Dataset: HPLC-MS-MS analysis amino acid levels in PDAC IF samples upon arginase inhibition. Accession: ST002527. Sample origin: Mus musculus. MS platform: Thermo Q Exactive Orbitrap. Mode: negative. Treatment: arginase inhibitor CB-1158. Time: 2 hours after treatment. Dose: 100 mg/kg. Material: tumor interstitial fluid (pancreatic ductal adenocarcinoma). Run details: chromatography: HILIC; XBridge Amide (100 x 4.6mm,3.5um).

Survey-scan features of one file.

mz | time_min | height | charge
293.005 | 4.21 | 3.5e4 | -
140.972 | 4.21 | 3.3e4 | -
121.014 | 4.21 | 2.9e4 | -
127.015 | 4.24 | 4.9e4 | -
68.996 | 4.24 | 3.3e4 | -
231.992 | 4.26 | 2.4e5 | -
237.995 | 4.26 | 1.8e5 | -
141.022 | 4.26 | 7.4e4 | -
336.972 | 4.26 | 4.4e4 | -
97.041 | 4.26 | 2.5e4 | -
267.233 | 4.26 | 2.3e4 | -
129.060 | 4.26 | 2.2e4 | -
306.924 | 4.29 | 1.8e5 | -
145.051 | 4.29 | 8.1e4 | -
396.984 | 4.29 | 3.8e4 | -
117.056 | 4.29 | 3.7e4 | -
352.945 | 4.29 | 3.6e4 | -
168.914 | 4.29 | 3.4e4 | -
198.041 | 4.29 | 2.4e4 | -
126.031 | 4.31 | 4.1e4 | -
360.131 | 4.31 | 4.0e4 | -
169.018 | 4.31 | 3.8e4 | -
286.912 | 4.31 | 3.4e4 | -
119.031 | 4.31 | 2.8e4 | -
221.155 | 4.31 | 2.6e4 | -
130.082 | 4.31 | 2.4e4 | -
277.184 | 4.31 | 2.4e4 | -
122.073 | 4.31 | 2.2e4 | -
178.881 | 4.34 | 4.1e5 | -
182.046 | 4.34 | 3.0e5 | 1
180.879 | 4.34 | 1.4e5 | -
223.020 | 4.34 | 1.2e5 | -
238.994 | 4.34 | 1.2e5 | -
141.012 | 4.34 | 9.2e4 | -
219.978 | 4.34 | 6.3e4 | -
156.984 | 4.34 | 6.2e4 | -
159.870 | 4.34 | 5.1e4 | -
159.992 | 4.34 | 3.5e4 | -
140.955 | 4.34 | 3.3e4 | -
154.051 | 4.34 | 2.3e4 | -
